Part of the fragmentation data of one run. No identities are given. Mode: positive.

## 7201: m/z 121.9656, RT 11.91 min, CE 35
<mz_values>62.929 66.007 80.022 94.065</mz_values>
<intensity_values>57 51 57 100</intensity_values>

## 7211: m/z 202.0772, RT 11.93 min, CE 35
<mz_values>58.065 68.885 69.944 86.096 86.999 124.089 188.930 202.077</mz_values>
<intensity_values>5 3 2 7 3 3 3 100</intensity_values>

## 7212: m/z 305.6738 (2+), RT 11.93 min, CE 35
<mz_values>95.119 108.080 141.541 173.456 173.465 219.173 223.121 285.022 301.357 302.235 352.948 445.454 488.324 513.286</mz_values>
<intensity_values>26 28 30 88 100 66 32 28 28 31 33 28 32 36</intensity_values>

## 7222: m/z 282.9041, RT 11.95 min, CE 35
<mz_values>89.059 114.961 133.085 211.258 250.153</mz_values>
<intensity_values>100 41 53 41 43</intensity_values>

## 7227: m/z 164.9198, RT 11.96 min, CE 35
<mz_values>50.513 58.120 59.411 64.942 65.616 116.470 122.907 164.920</mz_values>
<intensity_values>61 61 61 70 60 60 79 100</intensity_values>

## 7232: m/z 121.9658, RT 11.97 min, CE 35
<mz_values>74.925 76.929 94.065</mz_values>
<intensity_values>58 54 100</intensity_values>

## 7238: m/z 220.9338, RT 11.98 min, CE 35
<mz_values>57.350 58.613 60.920 66.188 74.616 78.466 90.976 109.483 118.775 173.456 173.465 178.184 182.538</mz_values>
<intensity_values>15 15 16 15 14 14 100 14 17 33 25 14 14</intensity_values>

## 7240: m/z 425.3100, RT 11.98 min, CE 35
<mz_values>70.065 73.970 90.976 102.896 137.019 148.108 176.070 210.089 214.883 220.933 282.263</mz_values>
<intensity_values>100 59 94 73 62 53 61 64 61 73 78</intensity_values>

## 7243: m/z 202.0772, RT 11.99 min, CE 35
<mz_values>52.391 56.419 66.006 68.785 79.233 79.271 105.365 173.455 173.464 202.077</mz_values>
<intensity_values>3 4 4 4 3 3 3 7 7 100</intensity_values>

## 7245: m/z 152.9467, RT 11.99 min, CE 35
<mz_values>53.720 53.721 54.557 65.468 68.347 125.070 147.335 147.344 147.354 147.363 147.372 147.382</mz_values>
<intensity_values>42 47 38 43 38 45 43 61 98 100 63 42</intensity_values>

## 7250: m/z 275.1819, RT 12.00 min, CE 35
<mz_values>57.889 70.065 84.080 89.040 110.952 112.087 275.182</mz_values>
<intensity_values>21 62 27 23 23 30 100</intensity_values>

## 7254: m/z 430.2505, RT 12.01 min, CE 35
<mz_values>88.115 115.086 129.065 262.249 263.717 430.251</mz_values>
<intensity_values>13 17 22 14 16 100</intensity_values>

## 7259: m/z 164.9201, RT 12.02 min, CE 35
<mz_values>50.903 56.078 75.091 99.986</mz_values>
<intensity_values>98 92 100 84</intensity_values>

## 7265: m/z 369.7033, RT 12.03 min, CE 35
<mz_values>63.089 70.065 71.085 80.006 99.075 121.064 142.172 227.127</mz_values>
<intensity_values>29 100 27 26 28 59 27 62</intensity_values>

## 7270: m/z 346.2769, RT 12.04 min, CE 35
<mz_values>62.943 69.943 70.891 75.026 93.036 117.072 132.970 199.107 304.229</mz_values>
<intensity_values>17 15 17 48 100 29 19 17 93</intensity_values>

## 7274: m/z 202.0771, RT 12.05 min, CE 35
<mz_values>58.065 80.887 113.902 143.895 202.077</mz_values>
<intensity_values>4 3 4 3 100</intensity_values>

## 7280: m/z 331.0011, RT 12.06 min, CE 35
<mz_values>61.222 62.842 63.700 63.816 84.374 86.726 98.984 100.362 102.557 173.457 173.466 194.102</mz_values>
<intensity_values>8 9 7 8 8 8 100 10 9 36 16 9</intensity_values>

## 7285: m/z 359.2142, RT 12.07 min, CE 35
<mz_values>70.065 101.070 112.087 149.194 271.021 330.655 331.846 359.214</mz_values>
<intensity_values>26 33 16 14 14 12 15 100</intensity_values>

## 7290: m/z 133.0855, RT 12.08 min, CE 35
<mz_values>55.797 70.065 70.753 72.080 73.984 76.259 78.405 80.369 84.699 98.574</mz_values>
<intensity_values>24 45 30 100 30 25 27 29 31 31</intensity_values>

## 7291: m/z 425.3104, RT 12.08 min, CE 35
<mz_values>90.976 188.090 220.935 295.096 297.227 306.697</mz_values>
<intensity_values>100 64 65 67 61 78</intensity_values>

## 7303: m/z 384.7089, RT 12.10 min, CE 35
<mz_values>70.065 86.059 117.091 144.050 175.132 276.784 357.848</mz_values>
<intensity_values>78 100 92 44 50 45 37</intensity_values>

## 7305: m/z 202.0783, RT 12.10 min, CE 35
<mz_values>58.065 71.929 86.096 158.115 202.077</mz_values>
<intensity_values>4 3 3 3 100</intensity_values>

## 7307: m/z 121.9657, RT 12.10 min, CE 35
<mz_values>56.049 93.057</mz_values>
<intensity_values>70 100</intensity_values>

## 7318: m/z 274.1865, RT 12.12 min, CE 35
<mz_values>84.080 129.102 245.719</mz_values>
<intensity_values>82 100 18</intensity_values>

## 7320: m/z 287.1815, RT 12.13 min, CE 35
<mz_values>70.044 70.065 131.081 206.028 287.182</mz_values>
<intensity_values>23 100 46 22 52</intensity_values>

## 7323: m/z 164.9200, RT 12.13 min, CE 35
<mz_values>53.052 60.948 64.989 81.870 134.948 140.121 149.096 164.920</mz_values>
<intensity_values>83 100 82 92 92 95 97 89</intensity_values>

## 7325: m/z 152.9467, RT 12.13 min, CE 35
<mz_values>65.931 79.926 121.006 126.055</mz_values>
<intensity_values>71 89 82 100</intensity_values>

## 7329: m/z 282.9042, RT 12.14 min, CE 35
<mz_values>66.021 87.945 89.059 198.987 213.749 248.271</mz_values>
<intensity_values>42 40 100 44 52 55</intensity_values>

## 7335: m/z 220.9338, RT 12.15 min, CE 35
<mz_values>58.886 63.430 90.976 102.372 103.300 104.977 139.928 150.239 173.464 205.605</mz_values>
<intensity_values>17 13 100 14 16 13 15 14 28 14</intensity_values>

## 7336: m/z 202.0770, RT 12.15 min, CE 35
<mz_values>52.038 57.896 130.129 202.077</mz_values>
<intensity_values>3 3 3 100</intensity_values>

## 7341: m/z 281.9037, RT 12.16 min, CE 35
<mz_values>87.044 91.125 112.919 153.926 166.044 176.062 203.247 207.770 215.106 226.110 251.078 255.007</mz_values>
<intensity_values>100 76 74 73 79 80 78 75 78 71 71 98</intensity_values>

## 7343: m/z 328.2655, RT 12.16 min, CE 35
<mz_values>61.932 75.026 93.036 98.984 117.073 118.149 156.979</mz_values>
<intensity_values>15 56 92 100 41 21 16</intensity_values>

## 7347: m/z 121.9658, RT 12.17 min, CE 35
<mz_values>59.931 92.958 93.057 94.065 118.965</mz_values>
<intensity_values>43 47 100 47 47</intensity_values>

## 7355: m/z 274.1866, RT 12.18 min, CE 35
<mz_values>84.080 113.073 129.102 165.048 172.957 213.853 242.032</mz_values>
<intensity_values>90 42 100 43 39 41 46</intensity_values>

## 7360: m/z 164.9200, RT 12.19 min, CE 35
<mz_values>51.073 51.766 60.338 64.509 64.786 77.273 98.954 107.758</mz_values>
<intensity_values>71 78 86 100 74 80 93 76</intensity_values>

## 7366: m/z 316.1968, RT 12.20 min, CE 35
<mz_values>60.011 66.076 84.080 89.003 93.863 97.901 129.101 132.952 295.866</mz_values>
<intensity_values>43 41 53 44 44 45 100 46 46</intensity_values>

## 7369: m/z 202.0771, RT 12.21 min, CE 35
<mz_values>57.323 73.979 74.252 76.864 93.178 97.757 99.831 101.762 109.158 133.516 140.764 154.729 173.459 202.077</mz_values>
<intensity_values>4 4 3 4 4 3 3 4 3 3 3 3 13 100</intensity_values>

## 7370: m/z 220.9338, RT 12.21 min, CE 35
<mz_values>72.173 73.316 82.851 90.976 97.523 100.822 112.797 120.409 122.893 133.803 162.784 173.462 184.626 213.489</mz_values>
<intensity_values>15 17 16 70 16 16 15 15 16 15 18 100 15 16</intensity_values>

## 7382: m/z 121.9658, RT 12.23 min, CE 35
<mz_values>54.996 61.952 80.049 93.057 94.065</mz_values>
<intensity_values>61 63 65 94 100</intensity_values>

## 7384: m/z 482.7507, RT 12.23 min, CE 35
<mz_values>70.065 118.046 280.956 360.019 434.839</mz_values>
<intensity_values>100 25 22 26 26</intensity_values>

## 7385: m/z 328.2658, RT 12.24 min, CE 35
<mz_values>75.026 79.114 89.059 93.036 98.984 105.998 117.072 259.872 306.056</mz_values>
<intensity_values>33 19 31 73 100 20 54 26 19</intensity_values>

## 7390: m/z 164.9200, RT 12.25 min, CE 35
<mz_values>50.293 51.123 52.397 52.411 57.780 68.552 70.721 75.789 121.718 134.025</mz_values>
<intensity_values>71 68 94 73 86 81 75 89 79 100</intensity_values>

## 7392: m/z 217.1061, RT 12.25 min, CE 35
<mz_values>80.901 97.876 111.073 126.166 155.069 173.012 173.080 217.104</mz_values>
<intensity_values>50 47 43 43 60 47 100 52</intensity_values>

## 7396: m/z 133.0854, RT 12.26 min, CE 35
<mz_values>60.921 70.065 72.080 101.065 122.920</mz_values>
<intensity_values>36 40 100 35 33</intensity_values>

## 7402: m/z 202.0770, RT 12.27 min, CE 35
<mz_values>64.001 118.899 195.081 202.077</mz_values>
<intensity_values>3 3 3 100</intensity_values>

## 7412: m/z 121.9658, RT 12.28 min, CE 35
<mz_values>90.994 93.057 93.091 119.011</mz_values>
<intensity_values>72 100 58 67</intensity_values>

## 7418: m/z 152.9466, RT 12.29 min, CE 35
<mz_values>51.747 55.615 55.761 56.014 60.499 62.142 62.652 81.850 86.685 108.044 119.720 131.149 149.496</mz_values>
<intensity_values>55 49 49 48 48 50 59 46 69 100 59 52 56</intensity_values>

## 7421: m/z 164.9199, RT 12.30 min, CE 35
<mz_values>51.658 51.679 54.603 55.819 73.484 80.981 88.563 101.533 116.714 126.368 160.598</mz_values>
<intensity_values>100 76 67 70 80 83 80 77 79 79 77</intensity_values>

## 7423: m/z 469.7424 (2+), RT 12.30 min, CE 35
<mz_values>109.690 112.039 132.092 136.703 152.023 169.757 173.464 178.403 184.751 185.426 217.881 244.488 431.380 697.371</mz_values>
<intensity_values>43 43 46 46 49 43 100 51 44 52 56 53 61 78</intensity_values>

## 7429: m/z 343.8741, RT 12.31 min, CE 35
<mz_values>89.059 133.085 314.768 327.199</mz_values>
<intensity_values>90 100 21 50</intensity_values>

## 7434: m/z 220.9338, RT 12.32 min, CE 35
<mz_values>60.157 65.999 90.976 113.209 173.459 174.111 202.562</mz_values>
<intensity_values>31 22 100 25 95 25 25</intensity_values>

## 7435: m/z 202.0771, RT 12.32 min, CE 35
<mz_values>67.309 69.747 69.770 89.448 102.363 106.858 118.062 127.798 156.432 168.352 173.455 173.465 202.077</mz_values>
<intensity_values>3 4 3 3 4 4 4 4 3 3 9 13 100</intensity_values>

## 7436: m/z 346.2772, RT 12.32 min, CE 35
<mz_values>67.986 75.026 80.947 93.036 109.000 117.072 129.148 140.065 155.078 164.920 184.843 188.783 304.229</mz_values>
<intensity_values>12 56 16 100 13 27 12 12 12 22 13 15 73</intensity_values>

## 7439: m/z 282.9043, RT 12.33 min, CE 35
<mz_values>58.062 84.451 89.059 94.336 173.456 173.465 182.051</mz_values>
<intensity_values>24 24 35 23 100 44 28</intensity_values>

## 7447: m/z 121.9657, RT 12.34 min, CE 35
<mz_values>62.929 94.065 100.948</mz_values>
<intensity_values>95 100 54</intensity_values>

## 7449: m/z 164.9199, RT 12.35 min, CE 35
<mz_values>52.667 53.747 55.570 67.461 73.734 77.685 78.162 79.941 80.030 106.766 127.358 154.597</mz_values>
<intensity_values>76 75 89 97 86 84 84 82 100 83 89 85</intensity_values>

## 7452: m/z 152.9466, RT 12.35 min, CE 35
<mz_values>50.116 51.191 53.665 56.450 58.829 62.905 80.655 87.353 90.985 102.376 103.799 120.380 137.287 144.042</mz_values>
<intensity_values>86 86 84 85 86 84 90 81 86 82 84 85 79 100</intensity_values>

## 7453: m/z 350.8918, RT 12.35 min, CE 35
<mz_values>80.971 101.986 126.000 180.071 180.186 210.050</mz_values>
<intensity_values>79 76 100 85 99 85</intensity_values>

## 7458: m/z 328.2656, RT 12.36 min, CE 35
<mz_values>67.922 75.026 80.888 89.059 93.036 98.984 99.010 117.072 238.017 291.204 304.231</mz_values>
<intensity_values>19 59 15 36 72 100 14 29 16 14 19</intensity_values>

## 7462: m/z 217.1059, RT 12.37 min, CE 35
<mz_values>55.054 76.018 77.963 80.948 87.931 96.016 111.043 111.980 155.070 164.199 173.080 217.104</mz_values>
<intensity_values>74 65 77 75 61 65 97 65 80 68 78 100</intensity_values>

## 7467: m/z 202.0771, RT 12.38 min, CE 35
<mz_values>53.402 54.499 56.691 61.095 100.834 106.230 117.867 134.485 159.546 167.746 173.463 202.077</mz_values>
<intensity_values>3 3 4 3 3 3 3 4 4 3 10 100</intensity_values>

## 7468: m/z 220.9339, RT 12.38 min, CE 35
<mz_values>57.884 62.654 62.757 90.856 90.976 173.463</mz_values>
<intensity_values>15 15 16 15 74 100</intensity_values>

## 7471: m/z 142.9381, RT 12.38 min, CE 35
<mz_values>58.939 62.065 71.946 97.130</mz_values>
<intensity_values>99 100 90 100</intensity_values>

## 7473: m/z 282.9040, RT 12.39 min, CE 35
<mz_values>59.285 75.187 80.739 88.738 89.059 107.751 118.159 119.195 121.615 142.490 173.457 173.464</mz_values>
<intensity_values>49 45 42 47 100 53 49 44 41 50 68 83</intensity_values>

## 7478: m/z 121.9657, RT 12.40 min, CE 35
<mz_values>56.970 80.049 93.057 94.064 116.078</mz_values>
<intensity_values>56 87 100 89 57</intensity_values>

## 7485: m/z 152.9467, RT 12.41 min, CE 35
<mz_values>77.106 108.044 128.974 137.081</mz_values>
<intensity_values>76 100 67 74</intensity_values>

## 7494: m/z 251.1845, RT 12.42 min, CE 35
<mz_values>58.977 59.049 89.863 98.984 103.114 146.825</mz_values>
<intensity_values>11 100 11 54 12 13</intensity_values>

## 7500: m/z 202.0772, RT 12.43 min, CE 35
<mz_values>54.906 194.846 202.077</mz_values>
<intensity_values>3 3 100</intensity_values>

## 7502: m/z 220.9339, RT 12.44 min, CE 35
<mz_values>54.854 81.845 90.976 93.298 94.662 123.587 147.335 147.344 147.354 147.361 147.371 147.379 173.457 173.464</mz_values>
<intensity_values>31 32 100 32 34 31 31 41 53 56 35 38 42 43</intensity_values>

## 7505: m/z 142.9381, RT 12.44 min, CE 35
<mz_values>52.419 53.630 65.989 95.672 96.851 107.197 109.759 112.484 118.967 119.609 119.667 119.990 120.208</mz_values>
<intensity_values>74 77 73 76 73 73 74 73 100 66 75 71 72</intensity_values>

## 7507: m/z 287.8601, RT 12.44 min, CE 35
<mz_values>57.936 65.160 67.199 73.642 92.779 96.885 123.933 173.458</mz_values>
<intensity_values>22 19 23 24 23 21 26 100</intensity_values>

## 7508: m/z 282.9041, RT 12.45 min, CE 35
<mz_values>68.006 89.059 133.086 197.903</mz_values>
<intensity_values>74 100 79 62</intensity_values>

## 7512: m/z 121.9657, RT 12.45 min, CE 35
<mz_values>58.988 67.906 68.912 80.049</mz_values>
<intensity_values>79 81 74 100</intensity_values>

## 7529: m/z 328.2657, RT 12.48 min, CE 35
<mz_values>65.046 75.026 89.059 93.036 98.984 117.072 179.880 210.903 224.077 304.230</mz_values>
<intensity_values>18 37 28 83 100 17 14 17 16 21</intensity_values>

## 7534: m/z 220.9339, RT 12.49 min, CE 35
<mz_values>55.683 65.623 67.345 90.976 119.299 165.210 173.463 177.315 210.189</mz_values>
<intensity_values>24 26 23 100 25 25 80 28 26</intensity_values>

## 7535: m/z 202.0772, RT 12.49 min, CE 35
<mz_values>52.097 52.621 53.703 66.515 77.320 131.618 164.065 169.659 173.458 173.465 199.687 202.077</mz_values>
<intensity_values>3 4 3 3 3 3 3 3 7 3 3 100</intensity_values>

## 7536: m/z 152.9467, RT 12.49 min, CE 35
<mz_values>52.268 54.520 62.652 73.037 79.146 96.782 100.223 121.003 147.340 147.350 147.358 147.369 147.378</mz_values>
<intensity_values>53 47 58 44 42 48 49 51 49 100 83 63 60</intensity_values>

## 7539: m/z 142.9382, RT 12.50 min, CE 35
<mz_values>52.735 58.029 66.812 69.584 81.079 92.401</mz_values>
<intensity_values>78 82 83 80 100 92</intensity_values>

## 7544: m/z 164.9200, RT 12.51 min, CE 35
<mz_values>51.633 53.557 54.156 58.754 65.081 89.472 96.343 107.217 111.769 122.496 145.359 155.611 164.920</mz_values>
<intensity_values>37 38 40 39 29 34 32 35 35 30 31 32 100</intensity_values>

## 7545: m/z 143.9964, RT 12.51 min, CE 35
<mz_values>90.027 98.096 116.141</mz_values>
<intensity_values>42 100 44</intensity_values>

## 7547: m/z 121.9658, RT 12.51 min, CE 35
<mz_values>62.899 93.057 94.065</mz_values>
<intensity_values>58 98 100</intensity_values>

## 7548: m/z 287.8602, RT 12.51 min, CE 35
<mz_values>65.007 139.161 211.124 211.979</mz_values>
<intensity_values>84 84 100 71</intensity_values>

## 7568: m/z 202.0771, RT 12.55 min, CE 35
<mz_values>56.962 68.895 202.077</mz_values>
<intensity_values>3 3 100</intensity_values>

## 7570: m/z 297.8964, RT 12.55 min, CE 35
<mz_values>81.069 87.044 112.099 135.924 284.018</mz_values>
<intensity_values>76 100 53 47 53</intensity_values>

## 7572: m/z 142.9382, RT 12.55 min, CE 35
<mz_values>53.058 56.020 118.967 135.017 137.014</mz_values>
<intensity_values>67 62 100 64 72</intensity_values>

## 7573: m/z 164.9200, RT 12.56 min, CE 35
<mz_values>66.904 105.944 120.060 164.920</mz_values>
<intensity_values>54 50 53 100</intensity_values>

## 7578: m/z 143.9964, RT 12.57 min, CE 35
<mz_values>70.071 84.959 98.096</mz_values>
<intensity_values>33 75 100</intensity_values>

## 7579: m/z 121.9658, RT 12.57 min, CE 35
<mz_values>80.049 83.957 93.057 94.065</mz_values>
<intensity_values>83 64 53 100</intensity_values>

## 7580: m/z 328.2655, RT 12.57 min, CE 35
<mz_values>61.043 75.026 89.059 93.036 98.984 112.954 117.073 122.986 137.106 223.240 263.792 283.173 304.228</mz_values>
<intensity_values>15 43 20 99 100 17 34 15 16 17 16 15 20</intensity_values>

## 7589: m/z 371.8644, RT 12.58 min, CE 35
<mz_values>89.059 117.915 198.007 225.151 274.880 276.053 292.891 297.896</mz_values>
<intensity_values>26 19 22 19 100 19 24 24</intensity_values>

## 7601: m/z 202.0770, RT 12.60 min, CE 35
<mz_values>52.008 81.924 105.915 128.842 202.077</mz_values>
<intensity_values>4 3 3 3 100</intensity_values>

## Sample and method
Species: Homo sapiens
Instrument: Obitrap ID-X Tribrid
Decomposition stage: Skeletonised
Time: 834 days post-mortem
Method: HILIC, positive ESI, metabolomics
Material: tibial bone
Clinical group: deceased body donor
Title: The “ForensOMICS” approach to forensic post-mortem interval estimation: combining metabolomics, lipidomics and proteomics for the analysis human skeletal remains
